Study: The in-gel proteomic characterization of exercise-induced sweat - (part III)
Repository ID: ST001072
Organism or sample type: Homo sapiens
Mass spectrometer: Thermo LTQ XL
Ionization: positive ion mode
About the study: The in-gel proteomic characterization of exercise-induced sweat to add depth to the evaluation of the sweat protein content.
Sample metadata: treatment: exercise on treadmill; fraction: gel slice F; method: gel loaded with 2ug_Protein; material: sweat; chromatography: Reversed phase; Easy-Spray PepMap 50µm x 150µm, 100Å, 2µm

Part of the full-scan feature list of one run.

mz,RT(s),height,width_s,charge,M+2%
358.160,1745,2.0e4,33,-,-
935.523,1745,1.7e4,33,-,-
801.404,1745,1.6e4,58,-,-
742.365,1745,9.6e3,42,-,-
879.061,1753,5.1e4,50,3,-
775.367,1753,4.9e4,33,2,-
914.405,1753,2.6e4,42,-,-
1237.061,1753,1.6e4,33,-,-
367.142,1753,8.2e3,90,-,-
684.122,1761,1.7e4,100,-,-
593.825,1770,7.4e4,25,2,-
825.044,1770,1.1e4,67,3,-
859.432,1778,7.1e4,33,2,-
837.420,1778,5.6e4,41,-,-
1370.890,1786,5.0e4,23,-,-
402.245,1786,4.2e4,31,-,-
664.377,1786,3.4e4,44,-,-
1008.007,1786,1.8e4,66,-,-
597.334,1794,7.1e4,31,-,-
710.418,1794,6.4e4,31,-,-
717.890,1794,5.9e4,31,-,-
725.371,1794,4.8e4,53,-,-
928.544,1794,4.6e4,36,-,-
484.250,1794,4.5e4,31,-,-
1118.514,1794,3.5e4,39,-,-
989.470,1794,3.5e4,44,-,-
1170.644,1794,2.6e4,42,-,-
974.482,1794,2.6e4,51,-,-
356.193,1794,2.4e4,31,-,-
682.107,1801,3.7e4,99,1,53
788.401,1801,1.2e4,58,-,-
781.741,1809,7.5e4,19,-,-
704.089,1809,6.9e4,41,1,-
664.327,1809,4.4e4,33,-,-
549.799,1809,4.0e4,19,-,-
518.907,1809,3.6e4,41,-,-
471.073,1809,2.6e4,57,-,-
647.323,1814,4.7e4,27,-,-
737.333,1820,7.2e4,57,-,-
747.389,1820,7.2e4,34,1,-
781.386,1820,4.7e4,21,-,-
689.322,1820,1.5e4,53,-,-
779.859,1827,7.4e4,35,-,-
738.366,1827,7.0e4,51,2,-
1376.570,1827,4.6e4,37,-,-
1066.486,1827,3.2e4,23,-,-
925.739,1827,3.0e4,31,-,-
925.904,1827,2.4e4,39,-,-
1110.484,1827,1.6e4,81,-,-
587.949,1836,6.8e4,24,3,-
479.759,1836,6.3e4,24,-,-
881.421,1836,4.3e4,24,-,-
741.460,1836,3.0e4,40,-,-
1012.947,1836,2.3e4,24,-,-
1110.280,1836,2.3e4,40,-,-
1111.085,1836,1.3e4,72,-,-
721.350,1843,6.6e4,32,-,-
1312.223,1843,5.3e4,32,3,-
1117.607,1843,4.0e4,24,-,-
721.684,1843,3.6e4,40,-,-
578.267,1851,7.8e4,24,-,-
866.396,1851,4.5e4,47,2,-
1136.516,1851,4.4e4,32,-,-
988.457,1851,3.3e4,24,-,-
578.601,1851,2.9e4,40,-,-
696.401,1851,2.1e4,32,-,-
629.292,1851,1.8e4,56,-,-
685.433,1851,1.3e4,40,-,-
737.096,1859,6.7e4,32,2,-
737.349,1859,4.5e4,32,-,-
708.824,1859,4.4e4,40,-,-
590.480,1859,3.9e4,48,-,-
795.738,1859,2.7e4,32,3,-
557.339,1867,7.6e4,47,-,-
732.817,1867,3.0e4,24,-,-
680.070,1867,2.5e4,24,-,-
658.836,1867,2.2e4,39,2,-
674.821,1867,2.1e4,48,-,-
709.326,1867,1.8e4,40,-,-
708.367,1875,3.8e4,48,3,-
504.106,1875,9.6e3,80,-,-
602.321,1875,7.3e3,31,-,-
837.375,1883,3.9e4,32,-,-
416.035,1883,6.2e3,39,-,-
848.359,1891,2.6e4,58,-,-
562.668,1899,7.5e4,29,-,-
777.392,1899,5.5e4,43,-,-
562.268,1899,3.4e4,67,-,-
1248.096,1899,2.0e4,29,-,-
1236.564,1907,7.8e4,21,-,-
550.868,1907,6.9e4,21,-,-
680.823,1907,4.3e4,36,1,-
632.286,1907,4.1e4,36,2,-
536.660,1907,3.2e4,51,-,-
905.905,1907,3.1e4,44,-,-
670.824,1907,2.3e4,58,-,-
777.141,1907,1.8e4,36,-,-
582.940,1913,5.7e4,27,-,-
551.069,1913,4.0e4,35,-,-
873.405,1913,3.8e4,35,-,-
551.269,1913,2.7e4,27,-,-
533.456,1913,2.5e4,35,-,-
884.398,1913,1.0e4,74,-,-
713.679,1920,5.9e4,28,3,-
644.964,1920,5.5e4,20,-,-
985.413,1920,5.2e4,20,-,-
993.398,1920,2.5e4,36,-,-
988.926,1920,2.4e4,28,-,-
523.032,1920,1.6e4,74,-,-
1322.537,1920,1.6e4,66,-,-
1107.687,1920,1.4e4,83,-,-
854.889,1926,7.7e4,22,-,-
1064.929,1926,7.4e4,22,-,-
1420.238,1926,7.3e4,22,-,-
1063.927,1926,6.0e4,22,-,-
629.075,1926,5.6e4,30,-,-
1425.893,1926,5.3e4,22,-,-
790.860,1926,4.4e4,22,2,-
579.287,1926,4.1e4,30,-,-
872.444,1926,4.1e4,74,3,-
1431.552,1926,3.4e4,22,-,-
539.464,1926,3.3e4,36,-,-
666.349,1926,2.4e4,43,-,-
674.579,1926,2.2e4,59,-,-
539.664,1926,1.9e4,46,-,-
512.196,1926,1.4e4,120,-,-
1424.241,1942,3.4e4,24,-,-
1424.574,1942,2.7e4,31,-,-
1480.927,1950,5.6e4,24,-,-
1104.952,1950,4.7e4,39,-,-
1481.596,1950,3.5e4,24,-,-
1019.456,1957,2.1e4,46,-,-
679.816,1974,1.2e4,62,-,-
364.135,1980,6.3e4,22,-,-
1119.015,1988,3.2e4,31,-,-
788.404,1988,2.8e4,31,2,-
585.298,1988,1.0e4,70,-,-
853.466,1996,7.6e4,33,1,-
609.347,1996,6.3e4,24,-,-
496.242,1996,6.1e4,33,-,-
1240.562,1996,4.8e4,24,-,-
549.274,1996,2.5e4,61,-,-
442.192,1996,1.9e4,39,-,-
484.311,1996,1.1e4,38,-,-
504.106,1996,9.8e3,78,-,-
758.384,2004,7.8e4,33,-,-
671.126,2020,5.8e4,50,-,-
905.441,2020,5.0e4,42,-,-
592.028,2020,3.0e4,43,-,-
838.406,2020,2.5e4,50,-,-
579.286,2020,2.5e4,120,-,-
357.066,2020,1.7e4,430,-,-
838.655,2020,1.6e4,66,-,-
480.218,2026,5.4e4,43,-,-
670.524,2026,3.4e4,42,-,-
691.826,2033,7.6e4,21,-,-
904.407,2033,6.9e4,21,-,-
734.857,2033,6.9e4,21,-,-
576.301,2033,6.4e4,35,-,-
360.139,2033,5.4e4,28,-,-
670.845,2033,4.6e4,21,-,-
849.403,2033,2.2e4,34,-,-
905.913,2033,2.0e4,68,-,-
909.905,2047,6.9e4,36,-,-
1137.567,2047,6.5e4,23,-,-
586.479,2054,4.0e4,39,-,-
587.079,2054,2.7e4,88,-,-
1041.983,2054,2.2e4,31,-,-
733.098,2054,2.2e4,31,-,-
732.847,2054,1.9e4,47,-,-
1516.623,2078,5.7e4,25,-,-
1516.956,2078,5.7e4,25,-,-
904.909,2078,3.6e4,40,-,-
511.656,2078,3.4e4,32,-,-
1475.262,2078,2.3e4,40,-,-
668.358,2078,2.2e4,55,-,-
512.196,2078,1.8e4,73,-,-
508.474,2086,5.8e4,41,-,-
1609.195,2086,5.5e4,24,-,-
508.675,2086,5.4e4,41,-,-
508.274,2086,4.3e4,24,-,-
1872.786,2086,2.6e4,33,-,-
523.032,2086,2.3e4,49,-,-
1083.511,2086,1.9e4,33,2,-
635.341,2086,1.9e4,123,-,-
635.091,2086,1.7e4,98,2,-
764.039,2086,1.7e4,69,3,-
873.423,2086,1.4e4,57,-,-
360.026,2086,1.2e4,49,-,-
636.088,2094,7.1e4,33,2,-
636.336,2094,6.9e4,49,-,-
1358.539,2094,6.9e4,24,-,-
1347.563,2094,6.6e4,24,-,-
1085.519,2094,6.0e4,24,-,-
1351.901,2094,4.6e4,24,-,-
528.190,2094,1.7e4,48,-,-
459.132,2110,1.7e4,172,-,-
741.351,2110,1.7e4,32,-,-
665.053,2118,4.6e4,44,-,-
665.304,2118,3.8e4,33,-,-
